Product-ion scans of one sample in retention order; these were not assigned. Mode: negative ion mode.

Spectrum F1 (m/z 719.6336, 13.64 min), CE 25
  84.008,100
  98.281,17
  255.232,25
  385.635,15
  634.615,45

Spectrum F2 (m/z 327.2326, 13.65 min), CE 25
  75.008,16
  98.100,12
  283.242,53
  327.230,100

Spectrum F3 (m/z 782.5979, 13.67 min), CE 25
  100.933,8
  115.920,100
  158.975,81
  301.208,3

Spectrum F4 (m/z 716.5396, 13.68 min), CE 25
  78.918,11
  80.916,100
  156.837,5
  281.249,10
  301.231,10
  562.093,4
  716.529,5

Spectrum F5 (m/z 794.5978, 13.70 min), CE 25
  100.932,7
  115.920,100
  158.975,75
  303.232,4

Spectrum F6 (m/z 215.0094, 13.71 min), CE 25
  214.960,1
  215.009,100
  215.048,1
  215.057,1
  215.127,1

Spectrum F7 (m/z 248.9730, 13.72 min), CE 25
  112.985,8
  154.973,2
  248.973,100

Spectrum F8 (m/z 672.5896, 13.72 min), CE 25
  120.848,33
  242.079,33
  297.744,32
  301.221,100

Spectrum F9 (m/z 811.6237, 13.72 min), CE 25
  130.032,6
  146.082,11
  147.059,4
  152.995,8
  217.119,5
  259.112,6
  277.088,4
  277.123,100
  283.264,9
  284.268,6
  301.210,7
  309.279,5
  419.256,4
  420.259,6
  437.266,4
  504.508,4
  505.499,11
  724.499,11

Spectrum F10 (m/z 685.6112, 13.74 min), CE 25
  110.941,78
  116.976,67
  124.891,81
  230.992,87
  248.002,69
  271.323,91
  293.322,84
  370.683,90
  601.846,100
  615.833,89
  639.607,88

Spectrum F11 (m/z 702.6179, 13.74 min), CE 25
  78.918,60
  80.916,24
  144.154,17
  157.129,17
  182.163,17
  301.238,31
  421.994,19
  666.645,35
  702.619,100

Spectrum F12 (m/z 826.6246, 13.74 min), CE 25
  99.925,4
  100.933,10
  115.920,100
  158.975,80
  255.233,18
  279.232,6
  301.202,4
  301.240,5
  303.233,53
  480.308,5
  766.537,31

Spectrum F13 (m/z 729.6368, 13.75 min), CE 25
  301.210,100
  301.245,58
  339.090,42

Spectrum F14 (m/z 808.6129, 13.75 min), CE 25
  83.986,7
  100.932,12
  110.943,10
  115.920,100
  156.202,8
  158.974,83
  159.976,7
  225.829,8
  229.814,10
  301.226,12
  366.783,8
  417.107,8
  618.481,9

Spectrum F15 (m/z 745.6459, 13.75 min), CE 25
  83.024,20
  84.008,100
  301.228,30
  608.589,17
  660.638,31

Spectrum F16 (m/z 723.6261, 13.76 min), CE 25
  78.958,37
  87.008,96
  152.995,70
  218.241,41
  270.008,40
  283.264,100
  301.206,67
  301.238,47
  714.061,36

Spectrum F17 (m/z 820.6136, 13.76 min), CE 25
  100.932,9
  115.920,100
  158.975,78
  301.236,4

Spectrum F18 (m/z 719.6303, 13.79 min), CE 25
  80.916,6
  82.953,8
  83.024,22
  84.008,100
  85.114,4
  230.136,5
  263.237,4
  303.828,4
  378.378,8
  401.233,4
  514.925,4
  634.615,44
  709.628,5

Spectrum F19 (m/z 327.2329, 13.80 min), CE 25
  75.008,33
  110.938,32
  146.937,31
  281.246,32
  283.242,100
  301.212,88

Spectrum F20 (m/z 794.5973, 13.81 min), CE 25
  99.925,3
  100.933,12
  115.920,100
  158.975,82

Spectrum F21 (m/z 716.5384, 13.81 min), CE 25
  78.918,11
  80.916,100
  301.222,6
  716.532,5

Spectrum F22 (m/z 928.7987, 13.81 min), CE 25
  80.947,3
  112.985,15
  144.897,3
  201.921,3
  220.147,8
  221.154,58
  236.105,100
  279.231,4
  293.176,95
  301.218,11
  423.278,4
  505.061,3

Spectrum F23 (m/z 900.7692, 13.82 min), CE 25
  112.984,3
  265.147,100
  301.200,5
  301.239,6
  832.502,4
  840.687,7

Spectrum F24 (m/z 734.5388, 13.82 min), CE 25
  98.024,12
  98.948,8
  99.008,82
  99.925,9
  100.932,6
  110.936,7
  112.985,8
  115.920,100
  116.928,7
  168.042,5
  197.214,5
  463.397,5
  478.299,41
  686.517,29
  688.607,21
  716.536,9

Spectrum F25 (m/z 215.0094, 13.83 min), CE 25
  214.960,1
  214.970,1
  215.009,100
  215.048,1
  215.058,1
  215.127,1

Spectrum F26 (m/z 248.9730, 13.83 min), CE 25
  112.985,10
  248.973,100

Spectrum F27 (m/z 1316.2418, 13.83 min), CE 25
  168.046,4
  301.213,14
  367.374,3
  378.377,7
  634.615,100
  1039.198,3
  1061.187,3

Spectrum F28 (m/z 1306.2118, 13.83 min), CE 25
  193.198,31
  200.254,33
  276.774,28
  301.224,100
  437.375,31
  577.073,32
  670.588,52
  859.189,35

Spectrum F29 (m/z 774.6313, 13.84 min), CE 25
  96.959,19
  112.985,10
  139.006,100
  301.205,7
  756.493,6

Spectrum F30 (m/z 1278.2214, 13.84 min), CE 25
  76.874,1
  82.960,1
  141.089,1
  142.024,4
  142.035,1
  197.175,1
  236.962,1
  301.214,3
  370.385,2
  556.727,2
  660.614,8
  733.606,2
  887.842,1
  891.212,2
  1260.210,3
  1278.222,100

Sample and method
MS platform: Thermo Q Exactive Plus Orbitrap
Study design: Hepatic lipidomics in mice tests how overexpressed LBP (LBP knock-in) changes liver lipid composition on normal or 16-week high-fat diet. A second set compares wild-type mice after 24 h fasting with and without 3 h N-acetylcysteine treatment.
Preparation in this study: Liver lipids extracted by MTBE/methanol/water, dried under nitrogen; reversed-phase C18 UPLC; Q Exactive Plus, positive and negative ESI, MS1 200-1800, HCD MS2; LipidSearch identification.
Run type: pooled QC
Method: negative mode, reversed phase C18
Sample: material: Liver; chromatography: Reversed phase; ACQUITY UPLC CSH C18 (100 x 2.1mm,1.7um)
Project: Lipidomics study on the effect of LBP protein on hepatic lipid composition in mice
